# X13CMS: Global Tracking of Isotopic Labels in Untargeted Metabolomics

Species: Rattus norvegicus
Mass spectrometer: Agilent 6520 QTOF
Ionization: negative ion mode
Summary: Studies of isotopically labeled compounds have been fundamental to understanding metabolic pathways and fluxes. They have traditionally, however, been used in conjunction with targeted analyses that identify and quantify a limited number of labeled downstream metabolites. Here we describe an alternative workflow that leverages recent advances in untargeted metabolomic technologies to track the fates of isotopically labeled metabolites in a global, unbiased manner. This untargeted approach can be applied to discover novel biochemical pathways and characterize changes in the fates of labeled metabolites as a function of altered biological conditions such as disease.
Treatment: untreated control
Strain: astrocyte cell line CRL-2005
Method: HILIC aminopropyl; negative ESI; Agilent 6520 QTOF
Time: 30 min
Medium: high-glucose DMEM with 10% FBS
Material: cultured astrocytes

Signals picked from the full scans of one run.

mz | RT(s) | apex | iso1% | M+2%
421.942 | 1126 | 2.7e3 | - | -
785.913 | 1126 | 2.5e3 | - | -
783.906 | 1126 | 2.4e3 | - | -
949.898 | 1126 | 2.1e3 | - | -
541.994 | 1127 | 6.9e3 | - | -
365.054 | 1127 | 5.3e3 | - | -
749.991 | 1127 | 4.5e3 | - | -
739.931 | 1127 | 3.6e3 | - | -
960.991 | 1127 | 2.9e3 | - | -
680.817 | 1127 | 2.4e3 | - | -
842.827 | 1127 | 2.3e3 | - | -
543.072 | 1127 | 2.3e3 | - | -
951.948 | 1127 | 2.3e3 | - | -
730.976 | 1127 | 2.3e3 | - | -
893.966 | 1127 | 2.3e3 | - | -
1009.908 | 1127 | 2.2e3 | - | -
789.952 | 1127 | 2.2e3 | - | -
238.969 | 1127 | 2.1e3 | - | -
398.890 | 1128 | 6.7e3 | - | -
760.817 | 1128 | 3.1e3 | - | -
868.875 | 1128 | 2.8e3 | - | -
823.906 | 1128 | 2.7e3 | - | -
891.914 | 1128 | 2.7e3 | - | -
844.861 | 1128 | 2.4e3 | - | -
881.883 | 1128 | 2.4e3 | - | -
482.902 | 1128 | 2.4e3 | - | -
717.896 | 1128 | 2.2e3 | - | -
761.892 | 1128 | 2.1e3 | - | -
974.890 | 1128 | 2.1e3 | - | -
478.895 | 1129 | 6.0e3 | - | -
702.858 | 1129 | 5.6e3 | - | -
784.863 | 1129 | 5.0e3 | - | -
620.854 | 1129 | 4.2e3 | - | -
119.972 | 1129 | 3.4e3 | - | -
727.946 | 1129 | 3.0e3 | - | -
683.952 | 1129 | 2.9e3 | - | -
741.917 | 1129 | 2.7e3 | - | -
833.926 | 1129 | 2.7e3 | - | -
676.820 | 1129 | 2.2e3 | - | -
644.902 | 1130 | 8.1e3 | - | -
517.950 | 1130 | 4.0e3 | - | -
484.999 | 1130 | 3.0e3 | - | -
588.962 | 1130 | 2.8e3 | - | -
864.872 | 1130 | 2.6e3 | - | -
787.975 | 1131 | 3.9e3 | - | -
810.914 | 1131 | 3.3e3 | - | -
296.925 | 1131 | 2.2e3 | - | -
774.973 | 1131 | 5.1e3 | - | -
283.054 | 1131 | 4.5e3 | - | -
214.011 | 1131 | 4.1e3 | - | -
763.955 | 1131 | 3.5e3 | - | -
618.855 | 1131 | 3.2e3 | - | -
752.949 | 1131 | 3.1e3 | - | -
754.952 | 1131 | 2.5e3 | - | -
798.926 | 1131 | 2.5e3 | - | -
867.896 | 1131 | 2.4e3 | - | -
590.998 | 1131 | 2.2e3 | - | -
843.878 | 1131 | 2.2e3 | - | -
937.933 | 1131 | 2.1e3 | - | -
561.972 | 1132 | 3.7e3 | - | -
599.950 | 1132 | 3.7e3 | - | -
678.814 | 1132 | 3.4e3 | - | -
786.876 | 1132 | 3.3e3 | - | -
505.088 | 1132 | 3.0e3 | - | -
564.918 | 1132 | 2.5e3 | - | -
867.911 | 1132 | 2.3e3 | - | -
696.988 | 1132 | 2.3e3 | - | -
493.980 | 1132 | 2.3e3 | - | -
621.922 | 1132 | 2.2e3 | - | -
812.907 | 1132 | 2.1e3 | - | -
480.895 | 1133 | 6.2e3 | - | -
529.057 | 1133 | 5.7e3 | - | -
643.967 | 1133 | 4.0e3 | - | -
856.945 | 1133 | 3.0e3 | - | -
799.881 | 1133 | 2.6e3 | - | -
411.976 | 1133 | 2.6e3 | - | -
680.826 | 1133 | 2.3e3 | - | -
842.836 | 1133 | 2.2e3 | - | -
870.906 | 1133 | 2.2e3 | - | -
643.975 | 1134 | 3.6e3 | - | -
752.964 | 1134 | 3.5e3 | - | -
739.916 | 1134 | 2.9e3 | - | -
563.968 | 1134 | 2.8e3 | - | -
834.953 | 1134 | 2.5e3 | - | -
622.862 | 1134 | 2.4e3 | - | -
762.839 | 1134 | 2.3e3 | - | -
905.904 | 1134 | 2.2e3 | - | -
865.915 | 1134 | 2.2e3 | - | -
321.037 | 1134 | 2.1e3 | - | -
316.888 | 1135 | 9.1e3 | - | -
447.053 | 1135 | 6.9e3 | - | -
436.020 | 1135 | 6.4e3 | - | -
424.009 | 1135 | 3.6e3 | - | -
787.964 | 1135 | 3.2e3 | - | -
894.906 | 1135 | 2.1e3 | - | -
314.890 | 1136 | 9.1e3 | - | -
238.029 | 1136 | 9.0e3 | - | -
377.992 | 1136 | 7.7e3 | - | -
396.893 | 1136 | 6.9e3 | - | -
295.989 | 1136 | 6.0e3 | - | -
